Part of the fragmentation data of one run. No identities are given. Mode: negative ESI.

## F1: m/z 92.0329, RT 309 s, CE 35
> 30 %: [92.033]
≤ 5 %: [64.904	73.010	74.022	90.017]

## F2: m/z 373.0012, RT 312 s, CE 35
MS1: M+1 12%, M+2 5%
> 30 %: [199.036]
5–30 %: [62.963]
≤ 5 %: [80.973	198.960]

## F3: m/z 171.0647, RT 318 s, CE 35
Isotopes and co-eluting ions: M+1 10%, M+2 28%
> 30 %: [154.946	155.045]
5–30 %: [58.028	68.901	70.028	78.957	86.060	87.055	96.007	98.954	101.070	111.007	111.080	113.034	114.018	120.965	129.090	130.050	132.075	152.182	154.959	155.945]

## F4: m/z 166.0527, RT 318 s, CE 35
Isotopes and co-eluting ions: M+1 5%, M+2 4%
> 30 %: [79.956	166.053]
5–30 %: [68.994]
≤ 5 %: [79.976	80.964	122.031]

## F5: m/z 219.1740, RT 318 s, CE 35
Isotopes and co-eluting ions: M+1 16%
> 30 %: [219.174]
≤ 5 %: [157.076]

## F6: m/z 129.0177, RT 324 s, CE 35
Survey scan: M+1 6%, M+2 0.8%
> 30 %: [57.033	58.992	67.017	68.994]
5–30 %: [83.012	85.028	129.017]
≤ 5 %: [55.018	68.021	71.012	85.065	86.059]

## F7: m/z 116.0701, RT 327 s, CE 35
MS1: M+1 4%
> 30 %: [116.070]
≤ 5 %: [60.992	72.968	73.028]

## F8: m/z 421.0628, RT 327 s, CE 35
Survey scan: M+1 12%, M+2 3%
> 30 %: [199.036]
5–30 %: [62.963]
≤ 5 %: [80.973	198.963]

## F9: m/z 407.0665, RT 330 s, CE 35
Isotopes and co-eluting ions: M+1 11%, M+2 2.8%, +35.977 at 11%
> 30 %: [62.963	199.036	343.096]
5–30 %: [80.973	207.022	270.994	325.085	389.057]
≤ 5 %: [78.957	151.015	161.061	181.025	200.040	225.033	279.124	342.099	343.053	343.183	407.066]

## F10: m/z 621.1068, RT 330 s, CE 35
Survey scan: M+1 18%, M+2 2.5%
> 30 %: [199.036]
5–30 %: [62.962]
≤ 5 %: [198.957	198.998	199.105	421.063]

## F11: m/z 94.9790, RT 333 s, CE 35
> 30 %: [76.968	94.979]

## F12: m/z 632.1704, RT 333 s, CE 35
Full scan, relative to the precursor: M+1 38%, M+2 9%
> 30 %: [199.036	511.157]
5–30 %: [525.174	526.180	558.170	602.159]
≤ 5 %: [58.002	59.012	62.963	80.973	298.754	303.290	414.928	465.380	496.131	497.142	498.147	510.148	511.215	570.170]

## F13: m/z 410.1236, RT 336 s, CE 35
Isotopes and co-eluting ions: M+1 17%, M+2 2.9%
> 30 %: [199.036]
5–30 %: [62.963]
≤ 5 %: [80.973	166.053	199.114]

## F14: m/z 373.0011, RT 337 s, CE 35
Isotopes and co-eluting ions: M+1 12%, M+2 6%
> 30 %: [199.036]
5–30 %: [62.963]
≤ 5 %: [80.973	129.017	198.952	198.997	199.066	199.117]

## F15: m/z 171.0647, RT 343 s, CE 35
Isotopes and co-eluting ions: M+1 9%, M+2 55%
> 30 %: [154.946	155.045]
5–30 %: [58.028	70.028	96.007	111.055	114.018	127.050	131.045	155.946]
≤ 5 %: [71.012	76.968	78.957	87.007	87.055	101.070	111.007	111.080	112.039	113.034	120.966	129.065]

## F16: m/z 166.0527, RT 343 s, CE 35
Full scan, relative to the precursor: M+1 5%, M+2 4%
> 30 %: [79.956	166.053]
5–30 %: [68.994]
≤ 5 %: [79.976	80.964	122.031	122.966]

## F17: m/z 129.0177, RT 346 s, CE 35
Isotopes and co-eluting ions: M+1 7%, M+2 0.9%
> 30 %: [88.039]
≤ 5 %: [59.012	59.023	87.044	88.017	102.018]

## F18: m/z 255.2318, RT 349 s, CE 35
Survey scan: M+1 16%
> 30 %: [255.232]
≤ 5 %: [166.053]

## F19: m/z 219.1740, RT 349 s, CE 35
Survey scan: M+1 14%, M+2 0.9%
> 30 %: [219.174]
≤ 5 %: [219.094	219.138	219.220	219.266]

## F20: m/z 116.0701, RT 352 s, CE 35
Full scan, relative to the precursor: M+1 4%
> 30 %: [116.070]
≤ 5 %: [60.992	72.968	73.028	73.886	78.080]

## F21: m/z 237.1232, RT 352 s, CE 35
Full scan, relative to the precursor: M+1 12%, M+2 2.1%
> 30 %: [237.123]
5–30 %: [166.053	193.133]
≤ 5 %: [57.066	61.987	80.973	106.999	110.058	118.929	136.939	148.999	153.027	188.971	189.831	222.259]

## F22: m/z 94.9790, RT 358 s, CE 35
> 30 %: [76.968	94.979]

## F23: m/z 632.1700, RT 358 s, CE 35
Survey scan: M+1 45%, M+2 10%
> 30 %: [511.157]
5–30 %: [199.036	498.148	525.173	526.179	602.159]
≤ 5 %: [54.912	152.179	166.052	202.048	464.388	496.136	510.150	528.158	558.172	570.169]

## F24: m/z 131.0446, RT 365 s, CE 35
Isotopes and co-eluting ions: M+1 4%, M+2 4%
> 30 %: [53.004	68.994	88.039	90.043	115.919]

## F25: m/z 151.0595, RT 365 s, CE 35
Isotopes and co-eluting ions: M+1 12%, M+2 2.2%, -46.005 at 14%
> 30 %: [78.957	122.036]
5–30 %: [59.013	63.047	63.965	67.010	71.012	72.016	80.031	80.964	89.023	96.968	135.016]

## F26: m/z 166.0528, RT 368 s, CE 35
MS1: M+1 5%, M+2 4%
> 30 %: [79.956	166.053]
5–30 %: [68.994]
≤ 5 %: [80.964	122.031	122.966	124.006]

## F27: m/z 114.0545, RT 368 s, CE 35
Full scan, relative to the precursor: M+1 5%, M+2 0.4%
> 30 %: [114.054]
≤ 5 %: [66.033	68.994	71.012	86.023	112.039]

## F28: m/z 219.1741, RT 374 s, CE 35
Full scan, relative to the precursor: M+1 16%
> 30 %: [219.174]
≤ 5 %: [60.992	99.043]

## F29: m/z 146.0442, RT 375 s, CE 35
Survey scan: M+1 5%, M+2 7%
> 30 %: [102.054	146.044]
5–30 %: [59.012	85.028	87.007]
≤ 5 %: [57.033	67.048	71.012	100.039	103.058	129.018]

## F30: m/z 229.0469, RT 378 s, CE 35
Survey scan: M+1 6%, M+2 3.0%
> 30 %: [62.963	199.036	229.047]
5–30 %: [80.973	141.091]
≤ 5 %: [74.023	96.968	110.984	167.106	188.939]

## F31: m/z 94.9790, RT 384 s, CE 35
> 30 %: [76.968	94.979]

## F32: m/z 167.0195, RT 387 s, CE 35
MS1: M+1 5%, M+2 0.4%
> 30 %: [124.014	167.019]
5–30 %: [68.994	96.019]
≤ 5 %: [69.008	79.956	97.003	122.966	123.029	123.975	124.048	125.017	140.977	142.024]

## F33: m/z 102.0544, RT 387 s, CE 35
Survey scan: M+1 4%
> 30 %: [59.012	102.054]
5–30 %: [57.033	59.024	73.028]
≤ 5 %: [59.048	61.987]

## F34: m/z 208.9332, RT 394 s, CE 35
> 30 %: [154.946	172.956	173.091]
5–30 %: [72.991	75.007	80.915	87.007	92.926	131.081	135.028]

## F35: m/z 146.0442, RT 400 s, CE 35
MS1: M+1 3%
> 30 %: [102.054]
5–30 %: [59.012	85.028	87.007	146.044]
≤ 5 %: [57.033	71.012	75.007	100.038	102.023	103.058	104.034	118.027	129.017]

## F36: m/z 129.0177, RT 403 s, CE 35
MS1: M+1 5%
> 30 %: [58.992	67.017	68.994	85.028]
5–30 %: [57.033	129.017]
≤ 5 %: [71.012	72.059	74.023	83.012	92.926	102.949]

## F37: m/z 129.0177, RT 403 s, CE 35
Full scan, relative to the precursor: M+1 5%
> 30 %: [88.039]
5–30 %: [78.917	85.028	87.044	89.042	94.923	106.097	113.023]
≤ 5 %: [50.924	51.932	59.013	68.977	73.028]

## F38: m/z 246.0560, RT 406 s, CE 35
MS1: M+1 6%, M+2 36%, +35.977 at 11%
> 30 %: [166.053	167.019	196.063]
≤ 5 %: [59.012	78.917	79.955	124.013	195.986]

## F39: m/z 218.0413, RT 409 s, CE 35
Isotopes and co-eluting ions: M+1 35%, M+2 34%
> 30 %: [73.520	80.915	90.026	95.258	96.162	114.497	122.592	145.278]

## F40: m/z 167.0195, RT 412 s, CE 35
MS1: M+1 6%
> 30 %: [124.014	167.020]
5–30 %: [68.994	74.022	96.019	132.866]
≤ 5 %: [60.043	61.019	75.007	78.917	79.956	80.964	89.041	92.926	97.003	100.029	118.040	123.030	123.977	125.017	131.914	142.024]

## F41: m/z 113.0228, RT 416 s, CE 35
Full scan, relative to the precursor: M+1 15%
> 30 %: [71.012]
5–30 %: [71.049	86.031	87.035]
≤ 5 %: [58.036	59.012	68.994	72.016]

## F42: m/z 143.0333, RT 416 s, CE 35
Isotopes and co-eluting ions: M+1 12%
> 30 %: [71.012	87.007	101.059	115.002]
5–30 %: [56.994	59.012	72.992	83.012	83.049	99.007	102.054	108.989]

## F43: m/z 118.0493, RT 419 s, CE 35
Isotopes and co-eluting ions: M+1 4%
> 30 %: [59.012	72.008	74.023	118.049]
5–30 %: [71.012	72.991	89.041]
≤ 5 %: [55.017	58.004	58.027	60.043	73.011	83.012	88.034	89.023	100.029	101.023]

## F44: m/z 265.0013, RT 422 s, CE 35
> 30 %: [78.917]
≤ 5 %: [80.915]

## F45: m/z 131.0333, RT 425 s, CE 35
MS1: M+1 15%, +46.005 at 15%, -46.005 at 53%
> 30 %: [71.012	80.964	86.031	87.035	95.066	96.968	115.029]
5–30 %: [68.994	87.007	104.952]

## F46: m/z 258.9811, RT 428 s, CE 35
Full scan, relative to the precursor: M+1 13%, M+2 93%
> 30 %: [78.917]
≤ 5 %: [78.897]

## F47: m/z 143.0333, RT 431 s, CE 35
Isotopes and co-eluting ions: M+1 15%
> 30 %: [71.012	127.050	128.034]
5–30 %: [72.016	72.992	73.019	74.023	82.028	83.049	84.044	86.031	87.007	87.035	98.023	101.059	101.070	102.054	107.023	109.039	115.002	125.034	128.053]

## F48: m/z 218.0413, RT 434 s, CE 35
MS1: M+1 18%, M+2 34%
> 30 %: [58.741	67.432	72.308	89.252	143.403]

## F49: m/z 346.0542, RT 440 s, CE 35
> 30 %: [78.957	96.968]
5–30 %: [134.046	150.979]
≤ 5 %: [124.006	138.979	165.039	192.990	211.001	346.054]

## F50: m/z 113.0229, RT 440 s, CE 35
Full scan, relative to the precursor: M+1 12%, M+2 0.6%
> 30 %: [71.012	86.031	87.035]
5–30 %: [58.036	59.040	68.994	71.049	85.019	85.023	86.027	88.038	97.019]
≤ 5 %: [56.021	57.024	57.033	59.012	69.024	72.015	73.028	85.028	97.028	98.022]

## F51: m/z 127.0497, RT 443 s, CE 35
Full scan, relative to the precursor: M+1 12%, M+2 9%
> 30 %: [88.039]
≤ 5 %: [58.992	68.994	88.015	88.059]

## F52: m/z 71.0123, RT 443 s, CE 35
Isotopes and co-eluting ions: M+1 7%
> 30 %: [71.012]
≤ 5 %: [55.914	62.480	63.174	67.058]

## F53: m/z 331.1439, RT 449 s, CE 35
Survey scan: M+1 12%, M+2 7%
> 30 %: [145.060]
5–30 %: [127.050	128.034]
≤ 5 %: [84.044	101.070	109.039	125.034	145.015	145.111	146.064]

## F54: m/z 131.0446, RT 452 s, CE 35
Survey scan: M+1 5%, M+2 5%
> 30 %: [72.992	89.042]
5–30 %: [71.013	72.016	73.019	86.032	87.035	88.039	89.037	90.043	115.030]
≤ 5 %: [58.037	65.052	75.007	99.006	116.024]

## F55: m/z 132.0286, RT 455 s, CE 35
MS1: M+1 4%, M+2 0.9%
> 30 %: [88.039	132.029]
≤ 5 %: [59.012	72.991	86.023	86.031	88.019	88.062	89.042	114.018	114.037	115.022]

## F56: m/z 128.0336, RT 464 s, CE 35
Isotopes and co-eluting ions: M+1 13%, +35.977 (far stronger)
> 30 %: [58.992	68.994	128.034]
5–30 %: [79.956	85.028]
≤ 5 %: [70.978	82.028]

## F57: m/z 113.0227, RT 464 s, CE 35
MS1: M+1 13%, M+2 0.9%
> 30 %: [71.012	86.031	87.035]
5–30 %: [58.036	67.036	68.994	71.049	86.027	98.022]
≤ 5 %: [59.012	88.037	97.959	102.014]

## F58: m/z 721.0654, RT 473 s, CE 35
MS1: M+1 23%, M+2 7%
> 30 %: [285.039	329.029	511.064	525.080	527.095	659.065]
5–30 %: [301.034	311.019	384.986	401.017	426.994	430.044	467.076	513.081	539.061	555.054	557.069	571.086	583.048	601.060	615.075	641.055]

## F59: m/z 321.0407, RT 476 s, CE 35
> 30 %: [214.002	268.048	301.035	311.019]
5–30 %: [54.008]

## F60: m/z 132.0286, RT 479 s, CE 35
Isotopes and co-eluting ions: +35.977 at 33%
> 30 %: [88.039	132.029]
≤ 5 %: [74.023	86.023	88.017	88.059	89.042	90.970	112.002	114.018	115.002]

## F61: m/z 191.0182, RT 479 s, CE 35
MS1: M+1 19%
> 30 %: [71.012	87.007	101.023	111.007]
5–30 %: [57.033	59.012	83.012	85.028	89.023	104.061	105.064	112.010	129.018	131.044	164.938]
≤ 5 %: [67.017	73.028	75.007	88.010	99.007	117.018	191.019]

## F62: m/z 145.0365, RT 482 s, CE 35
> 30 %: [87.007	102.054	128.034]
5–30 %: [85.028	103.058	129.018	129.037]
≤ 5 %: [57.033	59.012	71.012	72.015	74.023	75.007	86.023	101.023	102.025	102.080	103.038	114.054	115.058]

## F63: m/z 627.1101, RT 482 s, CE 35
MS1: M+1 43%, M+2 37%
> 30 %: [313.052]
5–30 %: [267.046	295.041]
≤ 5 %: [241.067	269.062	285.057	312.992	313.190]

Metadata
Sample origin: Mus musculus
MS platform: Thermo Q Exactive Orbitrap
This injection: treatment: 13C-glucose infusion of dam for 3 hours; health: diabetic pregnancy (hyperglycemic); material: maternal serum; time: embryonic day 15; genotype: Akita diabetic dam; chromatography: HILIC; SeQuant ZIC-HILIC (150 x 2.1mm,5um)
Title: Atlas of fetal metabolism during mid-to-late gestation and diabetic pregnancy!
